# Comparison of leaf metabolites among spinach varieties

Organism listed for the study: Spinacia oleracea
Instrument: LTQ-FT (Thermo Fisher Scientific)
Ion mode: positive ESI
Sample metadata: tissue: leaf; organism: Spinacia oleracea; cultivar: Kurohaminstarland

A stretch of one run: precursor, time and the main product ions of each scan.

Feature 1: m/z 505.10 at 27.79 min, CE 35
peak_mz: 329.13
relative abundance: 100.0

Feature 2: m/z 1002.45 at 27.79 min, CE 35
peak_mz: 336.78 395.04 433.20 656.80 701.29 729.09 759.23 971.17 971.85 984.71
relative abundance: 15.5 23.7 15.5 39.0 21.2 64.5 18.0 45.5 14.1 100.0

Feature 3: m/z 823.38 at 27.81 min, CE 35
peak_mz: 413.66 469.16 486.84 647.12 661.31 674.91 746.98 776.99 791.37 795.49
relative abundance: 57.8 49.0 33.4 26.0 41.4 28.0 100.0 72.0 42.6 85.2

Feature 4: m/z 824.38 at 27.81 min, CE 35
peak_mz: 383.50 549.29 553.62 704.39 741.33 747.99 754.09 777.63 800.26 803.30
relative abundance: 25.2 28.7 40.0 17.4 20.1 57.8 17.7 34.5 100.0 80.3

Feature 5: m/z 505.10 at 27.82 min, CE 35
peak_mz: 329.08
relative abundance: 100.0

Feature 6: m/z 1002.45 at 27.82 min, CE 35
peak_mz: 281.44 413.31 469.23 476.35 701.20 729.44 747.14 776.66 823.21 979.72
relative abundance: 24.0 20.9 100.0 43.1 35.7 32.4 18.5 42.6 29.1 82.9

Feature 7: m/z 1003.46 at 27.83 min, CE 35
peak_mz: 487.95 498.15 623.08 702.37 747.24 913.99
relative abundance: 54.7 31.4 100.0 65.6 84.5 62.5

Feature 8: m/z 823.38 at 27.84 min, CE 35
peak_mz: 405.65 487.25 548.22 553.33 697.17 701.13 747.19 759.14 775.49 805.25
relative abundance: 14.9 56.1 100.0 25.7 17.6 33.5 59.1 29.7 21.4 28.9

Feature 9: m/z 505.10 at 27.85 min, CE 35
peak_mz: 329.07
relative abundance: 100.0

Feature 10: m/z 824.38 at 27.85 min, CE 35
peak_mz: 549.07 553.68 640.11 729.98 752.84 770.56 777.00 793.92 806.22 807.56
relative abundance: 63.4 100.0 37.7 35.4 36.7 40.2 65.0 65.0 38.0 70.8

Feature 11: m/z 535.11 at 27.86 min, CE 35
peak_mz: 359.04
relative abundance: 100.0

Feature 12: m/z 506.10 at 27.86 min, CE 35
peak_mz: 329.18 330.12
relative abundance: 40.6 100.0

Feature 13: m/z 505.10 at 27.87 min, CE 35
peak_mz: 329.10
relative abundance: 100.0

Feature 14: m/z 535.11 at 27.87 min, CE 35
peak_mz: 359.07
relative abundance: 100.0

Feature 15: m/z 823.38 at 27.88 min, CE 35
peak_mz: 423.08 453.40 486.94 548.16 553.41 719.79 755.82 776.69 805.22 810.25
relative abundance: 32.5 31.2 37.4 100.0 87.6 53.5 28.7 40.2 67.8 21.0

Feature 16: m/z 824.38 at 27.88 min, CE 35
peak_mz: 553.36 554.16 612.21 630.33 741.90 744.46 765.24 796.48 806.13 812.35
relative abundance: 100.0 67.0 10.8 9.6 21.5 10.4 9.5 33.5 26.2 19.8

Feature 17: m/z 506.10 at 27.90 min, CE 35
peak_mz: 329.11 330.11
relative abundance: 48.5 100.0

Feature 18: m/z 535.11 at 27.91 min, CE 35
peak_mz: 359.05
relative abundance: 100.0

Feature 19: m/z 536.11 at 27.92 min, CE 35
peak_mz: 359.15 360.12
relative abundance: 100.0 68.4

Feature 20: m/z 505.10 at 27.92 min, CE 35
peak_mz: 329.08
relative abundance: 100.0

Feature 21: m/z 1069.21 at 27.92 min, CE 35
peak_mz: 486.14 616.94
relative abundance: 90.3 100.0

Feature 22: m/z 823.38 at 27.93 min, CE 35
peak_mz: 450.47 747.00 757.20 768.00 776.24 777.05 787.53 805.18 806.26 809.31
relative abundance: 18.9 36.3 100.0 18.9 41.5 26.7 41.1 17.0 21.1 26.8

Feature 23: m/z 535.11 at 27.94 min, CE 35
peak_mz: 359.10
relative abundance: 100.0

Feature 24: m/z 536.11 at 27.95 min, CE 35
peak_mz: 359.04 360.05
relative abundance: 100.0 64.7

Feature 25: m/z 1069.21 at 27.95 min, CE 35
peak_mz: 609.02 739.39 770.63 1028.99
relative abundance: 74.6 19.9 100.0 97.3

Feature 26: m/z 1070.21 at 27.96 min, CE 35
peak_mz: 713.37 728.42 794.70
relative abundance: 33.3 20.2 100.0

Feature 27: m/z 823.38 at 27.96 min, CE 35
peak_mz: 496.04 553.19 643.23 647.17 746.93 757.07 759.09 797.59 800.36 805.24
relative abundance: 13.9 28.6 16.4 18.0 24.2 14.2 14.9 53.1 100.0 36.0

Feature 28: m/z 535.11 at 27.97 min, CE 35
peak_mz: 359.11
relative abundance: 100.0

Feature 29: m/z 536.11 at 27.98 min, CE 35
peak_mz: 359.07 360.03
relative abundance: 47.1 100.0

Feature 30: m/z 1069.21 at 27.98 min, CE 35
peak_mz: 655.84 838.10 840.48 896.43 977.40 978.80 997.27 1029.57 1033.96
relative abundance: 4.5 24.0 14.5 13.8 12.0 5.7 5.9 100.0 24.6

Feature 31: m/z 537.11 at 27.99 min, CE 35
peak_mz: 359.09 360.08 361.04
relative abundance: 48.1 61.9 100.0

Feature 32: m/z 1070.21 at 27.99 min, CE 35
peak_mz: 581.84 771.67 772.62 812.99 870.79 928.35 929.22 978.47 1007.00 1053.96
relative abundance: 25.6 25.4 31.5 27.1 35.4 73.7 100.0 27.5 25.8 59.1

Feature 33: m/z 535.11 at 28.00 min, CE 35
peak_mz: 359.13
relative abundance: 100.0

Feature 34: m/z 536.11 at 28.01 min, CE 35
peak_mz: 359.13 360.11
relative abundance: 100.0 71.6

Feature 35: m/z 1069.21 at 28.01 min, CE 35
peak_mz: 1006.64 1050.74
relative abundance: 100.0 59.6

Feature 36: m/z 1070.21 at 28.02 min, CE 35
peak_mz: 586.05 772.13 919.49 938.53 1015.73 1034.60 1046.57 1050.90
relative abundance: 7.2 6.9 53.4 13.5 17.9 100.0 66.8 13.6

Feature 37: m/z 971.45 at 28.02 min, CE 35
peak_mz: 773.24 791.61 890.63 892.26 907.64 910.21 915.82 920.46 934.04 935.70
relative abundance: 51.0 57.1 65.4 67.6 100.0 50.8 65.1 52.0 50.1 54.4

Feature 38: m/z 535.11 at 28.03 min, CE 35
peak_mz: 359.05
relative abundance: 100.0

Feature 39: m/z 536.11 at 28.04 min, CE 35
peak_mz: 359.10 360.05
relative abundance: 66.7 100.0

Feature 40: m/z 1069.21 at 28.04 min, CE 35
peak_mz: 915.57 1025.63 1037.47
relative abundance: 29.0 10.9 100.0

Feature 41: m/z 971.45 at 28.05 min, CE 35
peak_mz: 762.48 794.87 822.94 849.85 870.61 909.07 930.56 935.64 952.84 955.28
relative abundance: 65.5 41.2 70.5 37.1 61.1 43.3 43.7 37.4 100.0 35.1

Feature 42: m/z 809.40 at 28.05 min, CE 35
peak_mz: 432.65 455.76 685.12 735.25 755.80 780.55 781.47 790.69 791.43 792.91
relative abundance: 33.1 30.3 40.5 36.0 58.5 74.0 55.5 31.0 85.4 100.0

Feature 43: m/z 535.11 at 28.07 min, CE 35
peak_mz: 359.07
relative abundance: 100.0

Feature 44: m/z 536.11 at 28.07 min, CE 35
peak_mz: 359.13 360.08
relative abundance: 82.6 100.0

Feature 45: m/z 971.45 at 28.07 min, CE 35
peak_mz: 619.67 836.14 868.10 908.18 916.78 932.47 935.50 936.59 944.57 946.11
relative abundance: 55.8 59.0 57.5 100.0 67.5 52.1 67.1 59.6 57.3 78.5

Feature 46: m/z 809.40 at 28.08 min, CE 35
peak_mz: 396.19 437.24 566.28 680.41 697.77 715.09 777.83 780.44 781.42 791.12
relative abundance: 21.2 14.1 14.3 32.2 17.5 46.3 13.1 100.0 36.5 31.6

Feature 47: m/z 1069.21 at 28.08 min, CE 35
peak_mz: 874.81 1010.10 1023.65 1041.76 1047.72 1049.68 1051.30
relative abundance: 70.4 27.0 43.5 58.5 50.2 46.9 100.0

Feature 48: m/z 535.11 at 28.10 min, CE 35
peak_mz: 359.12
relative abundance: 100.0

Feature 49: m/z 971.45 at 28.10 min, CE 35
peak_mz: 835.37 854.48 871.87 907.46 909.49 910.46 912.73 914.16 935.46 952.96
relative abundance: 55.7 34.1 31.4 46.6 100.0 41.9 29.0 62.2 34.6 30.5

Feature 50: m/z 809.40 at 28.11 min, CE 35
peak_mz: 680.35 697.42 777.16 780.45 781.49 785.18 791.41 792.74 795.17 797.61
relative abundance: 32.2 17.6 37.3 100.0 37.0 30.8 58.5 20.3 23.8 20.5

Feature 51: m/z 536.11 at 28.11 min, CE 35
peak_mz: 359.08 360.06
relative abundance: 68.5 100.0

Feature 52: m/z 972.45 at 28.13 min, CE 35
peak_mz: 501.47 582.44 593.29 792.84 866.67 869.11 891.33 911.23 922.20 951.28
relative abundance: 26.2 27.7 25.0 79.2 50.6 23.0 29.3 32.4 58.3 100.0

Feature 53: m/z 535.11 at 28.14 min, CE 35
peak_mz: 359.09
relative abundance: 100.0

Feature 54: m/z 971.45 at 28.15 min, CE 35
peak_mz: 741.26 790.90 852.55 906.81 907.70 922.18 935.18 939.55 941.94 950.46
relative abundance: 56.5 63.8 56.7 68.5 65.0 55.5 72.3 100.0 94.9 56.3

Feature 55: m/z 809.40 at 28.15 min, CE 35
peak_mz: 492.27 680.58 715.12 721.70 731.56 780.32 781.39 785.21 790.44 791.14
relative abundance: 17.8 20.8 16.5 20.9 23.1 100.0 43.5 42.0 18.1 37.5

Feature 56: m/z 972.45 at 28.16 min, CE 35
peak_mz: 454.52 597.53 600.80 611.97 821.49 902.95 918.36 919.92 931.51 956.35
relative abundance: 30.2 33.2 37.0 28.7 42.1 96.3 91.9 69.4 39.9 100.0

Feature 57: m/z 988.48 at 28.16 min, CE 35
peak_mz: 365.52 556.04 601.26 615.53 662.33 697.04 752.20 840.89 848.53 972.82
relative abundance: 16.0 14.8 15.6 13.7 27.0 18.8 15.9 9.7 12.7 100.0

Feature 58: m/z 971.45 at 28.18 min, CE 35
peak_mz: 786.04 790.97 795.39 860.31 905.10 913.88 915.91 917.28 935.02 955.45
relative abundance: 41.8 53.7 48.3 42.4 40.4 53.0 100.0 51.2 44.5 96.1

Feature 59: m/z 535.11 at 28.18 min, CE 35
peak_mz: 359.11
relative abundance: 100.0

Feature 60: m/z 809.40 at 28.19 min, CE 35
peak_mz: 666.35 671.36 728.68 754.28 778.41 780.40 781.35 782.45 791.40 794.33
relative abundance: 27.7 24.5 17.4 18.6 23.1 100.0 40.7 40.5 76.5 39.9

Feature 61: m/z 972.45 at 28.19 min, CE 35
peak_mz: 648.32 693.64 712.43 786.38 794.57 795.27 853.18 859.02 934.46 948.80
relative abundance: 18.2 28.5 16.8 10.3 28.4 12.6 31.3 23.4 100.0 67.1

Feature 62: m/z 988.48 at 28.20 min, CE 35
peak_mz: 723.33 790.72 807.42 814.38 852.43 936.33 938.32 969.97 972.73
relative abundance: 22.2 10.8 7.9 12.7 11.8 28.2 10.1 100.0 45.8

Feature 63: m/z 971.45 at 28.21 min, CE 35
peak_mz: 845.01 848.32 862.45 907.61 917.00 933.81 935.50 953.41 954.06 958.01
relative abundance: 60.2 59.1 61.0 100.0 86.6 65.2 62.2 61.0 61.5 52.5

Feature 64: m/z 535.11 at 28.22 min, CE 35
peak_mz: 359.12
relative abundance: 100.0

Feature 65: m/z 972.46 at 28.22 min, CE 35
peak_mz: 675.25 710.61 847.30 848.01 864.60 885.56 908.32 911.12 912.42 954.35
relative abundance: 27.0 49.3 10.6 34.4 18.3 28.8 67.3 100.0 25.8 24.5

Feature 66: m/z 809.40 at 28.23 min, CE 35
peak_mz: 680.44 681.37 704.68 731.39 736.07 749.45 780.33 781.56 791.37 792.46
relative abundance: 25.7 41.9 18.3 100.0 33.6 26.1 79.6 22.6 79.4 17.5

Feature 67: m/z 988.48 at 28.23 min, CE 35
peak_mz: 409.47 669.42 744.81 745.59 826.09 871.58 875.86 942.25 956.36 970.68
relative abundance: 18.0 26.3 52.7 66.3 41.4 68.4 21.9 69.5 100.0 41.1

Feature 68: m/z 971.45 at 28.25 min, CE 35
peak_mz: 567.77 607.14 851.65 884.31 891.85 897.19 914.42 915.55 933.21 953.77
relative abundance: 51.6 51.2 52.9 50.5 70.2 50.8 78.3 86.5 100.0 57.4

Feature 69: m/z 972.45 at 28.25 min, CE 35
peak_mz: 387.76 502.26 514.02 634.25 791.30 821.77 848.93 909.62 917.23 940.51
relative abundance: 32.3 20.8 15.2 86.4 69.9 42.9 50.3 100.0 25.6 99.8

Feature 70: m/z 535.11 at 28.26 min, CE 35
peak_mz: 359.11
relative abundance: 100.0

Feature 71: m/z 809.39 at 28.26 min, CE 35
peak_mz: 477.86 627.20 680.41 731.49 735.37 773.45 780.44 781.51 787.00 791.36
relative abundance: 21.3 43.9 23.0 94.6 19.2 34.9 100.0 49.8 49.8 56.0

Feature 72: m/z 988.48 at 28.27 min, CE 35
peak_mz: 314.23 327.31 439.20 617.16 624.48 730.08 814.87 955.14 971.10 973.05
relative abundance: 38.3 53.7 24.3 31.3 60.5 24.7 86.7 53.3 100.0 88.9

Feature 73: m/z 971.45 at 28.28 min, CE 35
peak_mz: 794.99 896.50 900.72 907.24 909.68 910.66 914.82 915.62 952.17 953.89
relative abundance: 83.9 48.7 51.5 100.0 56.5 69.3 47.9 55.7 45.3 65.1

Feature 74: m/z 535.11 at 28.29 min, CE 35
peak_mz: 359.09
relative abundance: 100.0

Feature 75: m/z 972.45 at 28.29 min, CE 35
peak_mz: 757.53 791.26 807.11 880.66 892.22 912.44 913.24 923.99 926.86 942.10
relative abundance: 27.6 39.0 30.5 44.5 23.7 48.6 23.7 36.7 26.1 100.0

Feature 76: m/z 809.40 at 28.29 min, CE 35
peak_mz: 493.65 680.08 731.39 754.02 761.26 774.71 780.40 781.42 791.26 793.84
relative abundance: 30.2 53.5 63.5 38.7 66.3 42.1 91.1 100.0 75.6 37.9

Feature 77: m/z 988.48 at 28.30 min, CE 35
peak_mz: 473.06 688.77 799.68 807.40 882.31 899.43 902.32 925.26 965.68 970.70
relative abundance: 10.9 17.6 17.2 5.7 9.7 10.9 10.9 11.2 100.0 6.2

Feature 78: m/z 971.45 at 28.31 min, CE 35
peak_mz: 860.46 884.85 907.47 908.76 909.58 910.47 930.74 934.99 953.55 954.27
relative abundance: 55.6 76.3 89.4 71.8 50.1 47.2 51.4 60.9 100.0 46.0

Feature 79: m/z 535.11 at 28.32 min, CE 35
peak_mz: 359.08
relative abundance: 100.0

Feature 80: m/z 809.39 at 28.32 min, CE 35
peak_mz: 495.37 680.36 714.80 717.96 775.45 780.39 781.39 791.36 793.69 794.40
relative abundance: 23.3 43.1 22.2 35.8 68.0 100.0 44.5 70.6 23.6 43.1

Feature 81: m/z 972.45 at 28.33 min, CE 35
peak_mz: 734.33 807.58 893.31 908.63 909.82 910.52 921.85 933.45 935.02 940.44
relative abundance: 33.1 52.1 81.5 32.7 52.9 43.6 42.7 100.0 49.6 48.0

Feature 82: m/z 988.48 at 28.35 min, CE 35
peak_mz: 567.46 599.58 669.50 870.31 907.63 920.97 929.16 955.26 958.41 973.08
relative abundance: 18.3 13.8 10.3 46.6 25.8 35.8 10.3 74.9 100.0 81.4

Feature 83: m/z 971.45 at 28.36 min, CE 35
peak_mz: 795.72 838.17 896.47 901.75 909.63 932.74 934.57 935.55 949.70 950.56
relative abundance: 34.2 40.5 39.5 42.8 40.1 100.0 45.3 65.6 37.9 59.1

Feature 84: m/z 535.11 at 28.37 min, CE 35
peak_mz: 359.08
relative abundance: 100.0

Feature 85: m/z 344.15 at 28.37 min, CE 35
peak_mz: 145.21 177.14 330.04
relative abundance: 6.7 100.0 8.2

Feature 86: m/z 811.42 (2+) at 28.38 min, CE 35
peak_mz: 666.17 680.32 722.79 736.77 737.47 788.51 793.55 1066.44 1164.49 1165.51
relative abundance: 17.4 66.7 10.5 100.0 29.7 19.6 8.5 7.3 7.8 20.5

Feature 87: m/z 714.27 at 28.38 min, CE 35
peak_mz: 289.20 360.07 396.54 556.50 561.10 652.92 683.93 685.40 695.17 697.02
relative abundance: 10.5 10.3 6.5 7.9 17.1 7.3 7.3 11.1 32.7 100.0

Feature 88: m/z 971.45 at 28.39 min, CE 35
peak_mz: 836.96 892.09 898.89 907.45 932.11 934.65 942.18 945.23 946.09 952.96
relative abundance: 49.7 60.1 49.6 63.4 57.3 76.9 41.7 57.5 48.8 100.0

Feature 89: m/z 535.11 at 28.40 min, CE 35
peak_mz: 359.05
relative abundance: 100.0

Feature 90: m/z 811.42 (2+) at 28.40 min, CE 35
peak_mz: 666.28 680.21 680.96 722.99 736.93 788.35 789.10 1164.57 1165.60 1222.48
relative abundance: 13.1 46.8 13.7 12.3 100.0 12.7 6.8 7.1 15.7 7.9

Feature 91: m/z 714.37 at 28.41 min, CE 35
peak_mz: 360.03 560.87 678.31 685.54 697.07
relative abundance: 16.8 13.5 9.2 17.4 100.0

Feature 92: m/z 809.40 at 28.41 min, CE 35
peak_mz: 632.24 633.36 680.56 714.57 780.43 781.47 790.64 791.58 794.38 796.41
relative abundance: 14.5 15.7 32.9 68.3 100.0 42.8 14.5 49.9 50.7 29.1

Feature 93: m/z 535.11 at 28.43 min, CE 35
peak_mz: 359.10
relative abundance: 100.0

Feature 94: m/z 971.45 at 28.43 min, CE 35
peak_mz: 780.37 794.72 867.48 884.67 907.49 909.91 912.32 932.69 934.99 936.60
relative abundance: 28.3 48.3 62.1 31.6 79.1 65.0 33.2 50.5 49.4 100.0

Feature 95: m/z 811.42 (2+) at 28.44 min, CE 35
peak_mz: 666.27 679.88 680.51 722.85 736.73 737.45 788.58 793.56 1165.51 1222.55
relative abundance: 12.1 20.3 53.0 12.3 100.0 40.1 29.1 11.9 20.8 10.4

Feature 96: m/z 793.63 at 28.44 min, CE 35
peak_mz: 360.08 747.45 748.25 750.68 753.29 759.39 760.21 761.86 772.58 774.41
relative abundance: 8.2 11.7 17.5 14.4 7.7 10.2 9.3 15.3 22.7 100.0

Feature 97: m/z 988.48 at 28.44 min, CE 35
peak_mz: 393.65 473.50 480.26 514.25 625.70 773.09 825.01 878.62 889.11 962.00
relative abundance: 20.7 17.6 14.6 18.3 18.7 100.0 52.1 37.3 23.7 37.3

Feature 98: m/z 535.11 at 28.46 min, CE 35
peak_mz: 359.07
relative abundance: 100.0

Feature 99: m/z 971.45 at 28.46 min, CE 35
peak_mz: 872.21 908.18 909.72 910.51 920.63 929.90 933.24 934.90 952.28 953.99
relative abundance: 71.0 71.7 76.1 100.0 79.4 65.0 89.6 83.5 58.8 77.8

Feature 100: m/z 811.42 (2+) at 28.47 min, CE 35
peak_mz: 666.48 680.10 680.90 723.04 736.61 737.43 788.54 793.24 1164.52 1165.53
relative abundance: 9.5 46.6 11.2 9.4 100.0 17.2 13.6 8.8 14.1 11.9

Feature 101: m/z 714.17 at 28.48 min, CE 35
peak_mz: 359.98 561.11 643.70 678.51 685.61 695.53 697.05
relative abundance: 14.5 22.5 21.4 10.9 30.4 29.7 100.0

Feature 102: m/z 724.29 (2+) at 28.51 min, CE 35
peak_mz: 407.08 473.12 548.08 570.15 592.29 635.26 658.06 849.12 1259.15 1315.28
relative abundance: 28.0 43.3 33.6 58.9 21.8 16.2 77.4 95.7 19.7 100.0

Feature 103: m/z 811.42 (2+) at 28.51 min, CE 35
peak_mz: 666.29 680.22 680.96 722.74 736.76 737.41 788.28 793.55 1165.51 1222.57
relative abundance: 19.0 62.6 14.3 18.0 100.0 26.9 18.2 10.3 20.6 8.6

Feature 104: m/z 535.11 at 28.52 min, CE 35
peak_mz: 359.09
relative abundance: 100.0

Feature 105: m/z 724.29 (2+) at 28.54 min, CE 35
peak_mz: 407.12 473.07 548.33 570.36 592.20 658.24 849.22 1259.17 1315.28 1316.45
relative abundance: 24.7 34.8 37.5 89.7 32.7 93.9 79.3 20.9 100.0 20.6

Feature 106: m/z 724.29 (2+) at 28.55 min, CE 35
peak_mz: 407.08 473.10 548.20 570.18 592.38 658.14 702.10 849.26 1259.24 1315.20
relative abundance: 20.4 29.9 25.8 61.8 15.4 69.4 17.5 73.3 18.1 100.0

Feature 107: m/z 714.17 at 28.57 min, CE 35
peak_mz: 360.12 560.98 641.25 643.60 685.59 695.28 697.09 697.96 699.91
relative abundance: 12.2 12.5 16.1 17.2 28.2 24.4 100.0 10.2 12.3

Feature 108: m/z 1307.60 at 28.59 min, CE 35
peak_mz: 1143.40 1188.39
relative abundance: 24.9 100.0

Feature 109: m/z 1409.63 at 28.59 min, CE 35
peak_mz: 783.91 1020.73
relative abundance: 52.0 100.0

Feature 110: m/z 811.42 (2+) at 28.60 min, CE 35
peak_mz: 666.13 679.87 680.49 722.73 736.77 737.43 788.40 793.53 1066.56 1165.52
relative abundance: 14.3 11.1 53.7 14.1 100.0 32.5 24.3 12.1 9.7 17.4

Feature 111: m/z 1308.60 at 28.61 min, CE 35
peak_mz: 599.70 610.25 624.48 649.53 829.19 898.22 982.80 1000.72 1083.51 1128.90
relative abundance: 13.5 9.2 24.0 19.4 15.2 34.4 40.3 25.6 85.4 100.0

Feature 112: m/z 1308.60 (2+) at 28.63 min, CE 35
peak_mz: 874.91 1106.83 1200.91 1321.80 1791.67
relative abundance: 14.2 22.9 14.8 25.9 100.0

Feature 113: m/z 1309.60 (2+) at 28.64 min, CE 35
peak_mz: 986.50 1291.54 1488.25 1504.31 1505.29 1610.09
relative abundance: 12.7 40.2 46.7 100.0 28.7 40.6

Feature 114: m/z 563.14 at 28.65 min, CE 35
peak_mz: 300.15 315.13 476.94
relative abundance: 3.8 100.0 3.2

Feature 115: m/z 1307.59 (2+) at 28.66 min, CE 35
peak_mz: 466.24 924.46 1326.96 1769.04 1902.66
relative abundance: 4.9 9.1 51.3 100.0 54.4

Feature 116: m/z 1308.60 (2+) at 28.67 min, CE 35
peak_mz: 769.29 792.60 820.01 836.84 909.84 985.38 994.08 1420.89 1517.48 1795.45
relative abundance: 5.8 11.5 31.5 17.6 7.9 37.8 6.9 15.5 100.0 24.2

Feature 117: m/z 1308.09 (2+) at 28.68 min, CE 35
peak_mz: 742.32 1522.21 1644.47
relative abundance: 21.3 14.6 100.0

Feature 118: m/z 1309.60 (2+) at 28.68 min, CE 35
peak_mz: 1504.79 1615.60 1708.46
relative abundance: 47.3 100.0 45.9
